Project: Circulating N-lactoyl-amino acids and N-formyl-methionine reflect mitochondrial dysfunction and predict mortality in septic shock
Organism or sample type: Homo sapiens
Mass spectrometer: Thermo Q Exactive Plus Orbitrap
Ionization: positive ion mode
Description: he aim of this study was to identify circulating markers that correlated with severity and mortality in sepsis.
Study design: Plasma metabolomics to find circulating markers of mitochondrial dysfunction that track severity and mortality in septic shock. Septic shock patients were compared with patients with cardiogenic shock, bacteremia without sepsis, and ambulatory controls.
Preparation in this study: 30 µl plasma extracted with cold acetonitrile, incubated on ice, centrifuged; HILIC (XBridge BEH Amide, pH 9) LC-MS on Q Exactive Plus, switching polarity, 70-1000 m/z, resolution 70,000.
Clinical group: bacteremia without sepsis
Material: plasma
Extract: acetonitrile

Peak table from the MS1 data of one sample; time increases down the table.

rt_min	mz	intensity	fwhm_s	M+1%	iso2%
6.55	454.156	6.7e4	5	-	-
6.55	219.098	6.4e4	11	-	-
6.55	73.076	6.1e4	22	-	-
6.55	100.039	5.3e4	16	-	-
6.55	279.102	4.8e4	11	-	-
6.55	144.066	4.6e4	7	-	-
6.55	87.046	4.5e4	10	-	-
6.55	188.092	4.5e4	9	-	-
6.57	84.044	6.3e5	7	-	-
6.57	75.055	4.0e5	6	-	-
6.57	74.096	3.2e5	32	-	-
6.57	404.819	3.1e5	6	-	-
6.57	317.056	2.9e5	22	12	-
6.57	104.071	2.6e5	19	-	-
6.57	70.065	2.1e5	5	-	-
6.57	231.098	1.9e5	7	-	-
6.57	157.061	1.8e5	19	-	-
6.57	524.768	1.7e5	6	-	-
6.57	375.187	1.2e5	7	-	-
6.57	230.116	1.1e5	7	-	-
6.57	100.076	9.8e4	22	-	-
6.57	262.177	8.9e4	6	-	-
6.57	256.300	8.8e4	22	-	-
6.57	89.035	8.3e4	10	-	-
6.57	128.071	8.2e4	19	-	-
6.57	363.223	7.4e4	5	-	-
6.57	576.948	7.3e4	6	-	-
6.57	134.118	7.0e4	17	-	-
6.57	99.067	6.5e4	22	-	-
6.57	194.102	6.4e4	10	-	-
6.57	300.844	5.8e4	7	-	-
6.57	276.196	5.6e4	11	-	-
6.57	128.107	4.5e4	19	-	-
6.59	180.088	3.9e5	6	-	-
6.59	100.112	1.7e5	21	-	-
6.59	261.108	1.5e5	6	-	-
6.59	426.801	1.3e5	7	-	-
6.59	302.135	9.0e4	5	-	-
6.59	149.056	7.1e4	11	-	-
6.59	247.129	6.4e4	9	-	-
6.59	322.826	6.0e4	7	-	-
6.59	243.098	5.9e4	5	-	-
6.59	271.104	5.0e4	10	-	-
6.62	122.081	9.4e5	19	-	-
6.62	169.058	2.6e5	5	-	-
6.62	144.928	2.2e5	5	-	-
6.62	234.918	2.1e5	5	-	-
6.62	270.885	1.3e5	4	-	-
6.62	365.174	1.1e5	10	-	-
6.62	286.916	1.1e5	4	-	-
6.64	168.946	2.2e5	5	-	-
6.64	204.111	9.9e4	5	-	-
6.64	233.113	5.5e4	7	-	-
6.66	351.159	3.9e5	5	-	-
6.66	318.129	3.1e5	4	-	-
6.66	203.139	3.0e5	15	-	-
6.66	337.142	1.5e5	4	-	-
6.66	72.081	7.3e4	23	-	-
6.68	129.066	1.2e6	8	-	-
6.68	143.082	7.0e5	6	-	-
6.68	349.017	5.8e5	24	-	-
6.68	78.768	4.1e5	14	-	-
6.68	86.059	3.3e5	5	-	-
6.68	101.071	2.1e5	60	-	-
6.68	75.946	1.8e5	8	-	-
6.70	159.076	1.1e6	8	-	-
6.70	75.947	4.6e5	9	-	-
6.70	134.045	2.9e5	8	-	-
6.70	73.398	2.7e5	5	-	-
6.70	175.071	2.3e5	5	-	-
6.70	203.103	2.2e5	7	-	-
6.70	158.092	2.0e5	9	-	-
6.70	145.097	1.8e5	9	-	-
6.70	127.050	1.8e5	9	-	-
6.70	205.082	1.7e5	18	-	-
6.70	99.092	1.5e5	8	-	-
6.72	73.273	1.1e6	8	-	-
6.72	146.045	5.7e5	6	-	-
6.72	627.127	5.3e5	5	-	-
6.72	293.436	3.7e5	3	-	-
6.72	176.055	2.9e5	7	-	-
6.72	290.378	2.7e5	8	-	-
6.72	77.799	2.6e5	6	-	-
6.72	73.524	2.4e5	7	-	-
6.72	74.060	2.1e5	10	-	-
6.72	236.090	1.2e5	7	-	-
6.73	826.101	1.1e6	3	-	-
6.73	287.055	1.1e6	6	-	-
6.73	331.547	1.1e6	6	-	-
6.73	390.082	9.6e5	5	-	-
6.73	498.060	8.6e5	3	-	-
6.73	175.031	8.0e5	5	-	-
6.73	507.055	7.0e5	5	-	-
6.73	429.023	6.8e5	16	-	-
6.73	339.035	6.2e5	8	-	-
6.73	328.081	5.6e5	6	-	-
6.73	82.759	5.5e5	6	-	-
6.73	77.800	5.1e5	5	-	-
6.73	515.036	3.9e5	5	-	-
6.73	376.064	3.6e5	6	-	-
6.73	310.071	3.3e5	5	-	-
6.73	73.563	3.0e5	5	-	-
6.73	266.082	2.5e5	6	-	-
6.73	292.759	2.4e5	6	-	-
6.73	140.002	2.3e5	7	-	-
6.73	101.047	1.7e5	6	-	-
6.73	192.050	1.1e5	24	-	-
6.73	71.150	1.0e5	6	-	-
6.75	683.064	5.2e5	7	-	-
6.75	83.060	3.9e5	15	-	-
6.75	676.047	3.0e5	7	-	-
6.75	369.001	2.9e5	9	-	-
6.75	429.011	2.6e5	9	-	-
6.77	350.119	1.9e5	5	-	-
6.77	85.076	1.6e5	12	-	-
6.77	217.082	9.6e4	11	-	-
6.79	393.057	3.0e5	12	-	-
6.79	118.050	7.3e4	18	-	-
6.81	315.050	2.6e5	13	-	-
6.81	124.037	1.5e5	19	-	-
6.81	372.101	1.2e5	5	-	-
6.81	937.206	1.1e5	5	-	-
6.81	337.124	1.0e5	5	-	-
6.81	357.019	8.5e4	7	-	-
6.81	206.122	7.6e4	14	-	-
6.83	336.140	7.9e4	7	-	-
6.83	263.124	7.5e4	13	-	-
6.83	346.132	6.1e4	15	-	-
6.83	372.189	5.0e4	11	-	-
6.85	102.055	5.2e5	8	-	-
6.85	315.105	4.6e5	13	-	-
6.85	317.056	3.7e5	82	-	-
6.85	315.110	2.7e5	9	-	-
6.85	407.214	1.8e5	8	-	-
6.85	629.153	1.7e5	14	-	-
6.85	256.300	1.1e5	82	-	-
6.85	364.142	1.1e5	15	-	-
6.85	250.111	9.9e4	15	-	-
6.85	320.134	9.5e4	6	-	-
6.85	171.076	9.1e4	54	-	-
6.85	651.134	7.1e4	17	-	-
6.85	146.118	6.0e4	9	-	-
6.85	959.189	5.8e4	9	-	-
6.85	230.122	5.6e4	9	-	-
6.85	275.094	5.2e4	27	-	-
6.85	997.137	4.9e4	11	-	-
6.87	162.112	5.2e5	32	10	-
6.87	88.076	4.5e5	13	-	-
6.87	116.071	4.0e5	36	-	-
6.87	80.050	4.0e5	74	-	-
6.87	375.009	4.0e5	18	-	-
6.87	241.070	3.3e5	23	-	-
6.87	667.100	1.9e5	15	-	-
6.87	323.181	1.9e5	5	-	-
6.87	157.061	1.6e5	53	-	-
6.87	85.040	1.5e5	481	-	-
6.87	329.201	1.2e5	5	-	-
6.87	403.084	1.2e5	5	-	-
6.87	408.179	1.0e5	17	-	-
6.87	689.082	9.5e4	14	-	-
6.87	337.049	8.6e4	13	-	-
6.87	409.104	7.6e4	5	-	-
6.87	141.066	7.1e4	43	-	-
6.87	277.104	7.0e4	7	-	-
6.87	130.159	6.9e4	265	-	-
6.87	132.085	6.6e4	4	-	-
6.87	312.156	6.0e4	19	-	-
6.87	314.885	5.9e4	7	-	-
6.87	161.038	5.3e4	8	-	-
6.87	363.036	5.2e4	20	-	-
6.87	175.071	5.0e4	19	-	-
6.89	282.058	1.1e6	9	-	-
6.89	473.149	5.7e5	6	20	-
6.89	451.167	4.4e5	5	-	-
6.89	451.203	3.8e5	8	22	-
6.89	129.102	3.6e5	4	-	-
6.89	284.054	1.0e5	9	-	-
6.89	351.213	1.0e5	5	-	-
6.89	462.175	9.4e4	14	-	-
6.89	705.046	8.7e4	14	-	-
6.89	279.159	8.2e4	6	-	-
6.89	276.119	7.6e4	12	-	-
6.89	390.982	7.3e4	21	-	-
6.89	290.269	6.2e4	27	-	-
6.89	187.126	5.6e4	28	-	-
6.89	337.196	5.4e4	5	-	-
6.89	226.107	5.3e4	19	-	-
6.89	170.081	4.6e4	20	-	-
6.91	263.088	8.9e4	11	-	-
6.91	204.123	6.7e4	29	-	-
6.91	310.132	5.8e4	20	-	-
6.91	219.098	4.9e4	11	-	-
6.93	394.146	3.0e5	5	-	-
6.93	416.127	1.8e5	5	-	-
6.95	129.102	1.0e6	5	6	-
6.95	337.062	6.8e5	28	13	-
6.95	419.177	3.3e5	7	21	-
6.95	188.176	2.1e5	82	-	-
6.95	451.005	2.0e5	29	-	-
6.95	347.015	1.7e5	15	-	-
6.95	232.141	1.7e5	7	-	-
6.95	522.203	1.2e5	7	-	-
6.95	396.990	1.1e5	13	-	-
6.95	119.090	1.1e5	466	-	-
6.95	350.229	1.0e5	6	-	-
6.95	342.189	9.9e4	6	-	-
6.95	437.187	9.4e4	6	-	-
6.95	73.076	8.4e4	351	-	-
6.95	318.130	7.9e4	49	-	-
6.95	249.072	7.4e4	7	-	-
6.95	302.020	6.1e4	27	-	-
6.95	765.074	5.4e4	12	-	-
6.95	698.029	5.0e4	23	-	-
6.95	211.069	4.7e4	19	-	-
6.95	387.151	4.6e4	11	-	-
6.97	295.150	9.7e5	7	12	-
6.97	301.170	7.0e5	7	6	-
6.97	359.043	2.1e5	12	-	-
6.97	472.985	1.2e5	32	-	-
6.97	527.158	8.0e4	7	-	-
6.97	315.137	7.9e4	11	-	-
6.97	241.571	7.6e4	23	-	-
6.97	381.026	6.1e4	11	-	-
6.97	300.167	5.8e4	8	-	-
6.97	370.999	5.0e4	41	-	-
6.97	104.107	4.9e4	63	-	-
6.99	239.139	2.2e5	7	-	-
6.99	348.070	6.1e4	18	-	-
7.01	191.103	5.7e5	57	8	-
7.01	124.087	3.1e5	63	-	-
7.01	255.047	1.7e5	20	-	-
7.01	332.193	1.7e5	5	-	-
7.01	466.171	1.4e5	6	25	-
7.01	176.103	1.3e5	29	-	-
7.01	457.022	7.5e4	69	-	-
7.01	386.124	4.9e4	63	-	-
7.03	177.087	8.1e5	71	6	-
7.03	247.140	1.8e5	6	-	-
7.03	219.134	1.5e5	6	-	-
7.03	257.074	1.5e5	33	-	-
7.03	198.037	9.4e4	19	-	-
7.03	353.036	7.1e4	25	-	-
7.03	142.026	5.9e4	31	-	-
7.03	154.061	5.5e4	192	-	-
7.03	263.056	4.9e4	65	-	-
7.05	315.186	1.1e6	7	7	-
7.05	291.155	2.5e5	7	-	-
7.05	297.175	1.4e5	10	-	-
7.05	314.182	7.6e4	10	-	-
7.05	157.074	5.1e4	58	-	-
7.07	114.066	3.7e5	74	-	-
7.07	571.069	2.0e5	10	15	-
7.07	304.162	1.6e5	6	-	-
7.07	593.051	1.2e5	10	-	-
7.07	227.064	7.5e4	54	-	-
7.07	577.086	7.3e4	13	-	-
7.07	615.033	6.4e4	9	-	-
7.07	288.088	4.5e4	67	-	-
7.09	110.071	7.3e5	63	6	-
7.09	278.987	6.3e5	24	-	-
7.09	284.995	4.3e5	25	-	-
7.09	99.055	2.0e5	106	-	-
7.09	359.124	1.6e5	65	16	-
7.09	430.162	9.6e4	63	-	-
7.09	280.984	9.2e4	20	-	-
7.09	318.177	6.8e4	10	-	-
7.09	300.969	6.6e4	27	-	-
7.09	265.122	6.5e4	6	-	-
7.09	375.099	6.1e4	62	-	-
7.09	289.071	6.0e4	70	-	-
7.09	239.106	5.2e4	33	-	-
7.09	277.029	4.6e4	18	-	-
7.11	322.077	1.5e5	5	-	-
7.11	306.977	9.4e4	30	-	-
7.11	87.046	5.9e4	43	-	-
7.11	146.081	5.7e4	470	-	-
7.11	396.100	4.6e4	7	-	-
7.13	120.011	1.6e5	20	-	-
7.13	177.999	1.0e5	19	-	-
7.13	151.983	9.2e4	15	-	-
7.13	122.027	8.2e4	21	-	-
7.13	404.954	6.3e4	33	-	-
7.13	241.021	5.4e4	15	-	-
7.13	74.024	4.9e4	16	-	-
7.13	195.006	4.8e4	10	-	-
7.15	724.722	1.1e6	12	84	-
7.15	193.010	4.5e5	12	-	-
7.15	134.045	1.8e5	23	-	-
7.15	144.102	1.5e5	7	-	-
7.15	162.076	1.4e5	511	-	-
7.15	242.030	8.5e4	16	-	-
7.15	76.039	5.8e4	31	-	-
7.15	495.193	5.1e4	9	-	-
7.15	88.022	4.9e4	32	-	-
7.15	271.090	4.8e4	23	-	-
7.17	133.061	1.6e5	22	-	-
7.17	290.146	1.1e5	7	-	-
7.17	192.033	9.9e4	12	-	-
7.17	225.123	6.8e4	6	-	-
7.19	204.134	4.9e5	11	7	-
7.19	223.075	4.8e5	10	-	-
7.19	84.044	4.2e5	76	-	-
7.19	120.066	4.0e5	22	6	-
7.19	109.060	2.9e5	21	-	-
7.19	106.050	1.6e5	23	-	-
7.19	245.057	1.1e5	14	-	-
7.19	182.081	1.1e5	35	-	-
7.19	134.027	6.5e4	25	-	-
7.21	104.071	3.7e5	79	-	-
7.21	148.060	3.7e5	19	-	-
7.21	302.135	2.7e5	14	12	-
7.21	93.065	2.3e5	44	-	-
7.21	74.060	1.7e5	74	-	-
7.21	132.102	1.1e5	51	-	-
7.21	166.086	8.8e4	26	-	-
7.21	188.092	7.3e4	26	-	-
7.21	194.102	6.3e4	80	-	-
7.21	261.031	5.3e4	11	-	-
7.21	281.048	4.9e4	63	-	-
7.23	178.107	1.9e5	13	-	-
7.23	300.092	1.5e5	11	-	-
7.23	197.115	8.2e4	11	-	-
7.23	370.073	7.3e4	11	-	-
7.23	226.116	6.6e4	17	-	-
7.23	299.095	4.6e4	11	-	-
7.23	735.713	4.5e4	16	69	-
7.25	184.073	1.2e6	16	-	-
7.25	262.051	7.1e4	13	-	-
7.25	218.100	5.7e4	13	-	-
7.25	251.160	4.9e4	6	-	-
7.28	78.046	5.4e4	26	-	-
7.30	337.172	3.5e5	11	13	-
7.30	290.171	4.9e4	8	-	-
7.32	232.140	1.0e5	9	-	-
7.32	185.077	6.2e4	16	-	-
7.34	389.973	8.3e4	76	-	-
7.34	206.055	5.7e4	16	-	-
7.36	304.162	5.8e5	6	13	-
7.36	169.058	7.0e4	54	-	-
7.38	279.155	2.3e5	14	13	-
7.38	290.146	1.7e5	9	-	-
7.38	288.167	1.4e5	9	-	-
7.40	730.238	5.0e4	6	-	-
7.47	128.954	7.7e5	35	-	-
7.47	75.055	5.3e5	73	-	-
7.47	88.076	5.2e5	68	-	-
7.47	276.156	2.3e5	10	-	-
7.47	186.912	1.6e5	53	-	-
7.47	262.140	1.1e5	9	-	-
7.47	164.921	7.5e4	58	-	-
7.47	142.939	7.5e4	56	-	-
7.47	168.946	7.0e4	57	-	-
7.47	234.918	4.7e4	52	-	-
7.49	226.904	5.6e4	51	-	-
7.55	188.116	2.2e5	6	13	-
7.55	375.224	1.6e5	6	-	-
7.55	172.108	1.1e5	10	-	-
7.57	204.148	4.1e5	10	-	-
7.57	158.129	1.3e5	10	-	-
7.57	244.166	9.3e4	14	-	-
7.57	70.065	7.0e4	14	-	-
7.57	71.060	5.8e4	13	-	-
7.59	399.145	3.7e5	19	17	-
7.59	284.889	1.1e5	48	-	-
7.61	203.163	6.7e4	13	-	-
7.68	242.642	8.9e4	8	29	-
7.72	128.954	8.0e5	16	-	-
7.72	144.928	2.4e5	56	-	-
7.72	214.032	1.1e5	64	-	-
7.72	236.998	6.8e4	60	-	-
7.79	262.907	3.9e5	46	-	-
7.79	278.881	1.0e5	48	-	-
7.81	188.139	2.3e5	9	-	-
7.81	240.925	7.1e4	45	-	-
7.81	202.886	5.3e4	53	-	-
7.83	164.930	7.2e5	45	-	-
7.83	279.686	1.0e5	17	36	-
7.83	239.001	6.5e4	55	-	-
7.83	124.938	6.1e4	45	-	-
7.91	300.892	1.2e5	32	-	-
7.91	293.171	8.8e4	8	-	-
7.91	221.150	7.1e4	10	-	-
7.94	128.954	7.3e5	8	-	-
7.94	220.925	2.2e5	40	-	-
7.94	180.904	2.0e5	51	-	-
7.94	204.134	1.8e5	9	-	-
7.94	242.907	7.8e4	47	-	-
7.94	382.866	7.3e4	43	-	-
7.94	340.884	6.8e4	38	-	-
7.94	465.968	6.7e4	57	-	-
7.94	322.874	4.9e4	32	-	-
7.96	158.922	1.7e5	52	-	-
7.96	174.124	7.8e4	20	-	-
7.96	487.950	5.6e4	56	-	-
7.98	127.098	1.7e5	4	-	-
8.00	70.065	3.6e5	5	-	-
8.04	175.125	7.2e5	16	-	-
8.04	112.087	2.3e5	15	-	-
8.04	145.108	1.7e5	5	-	-
8.04	175.144	1.4e5	7	-	-
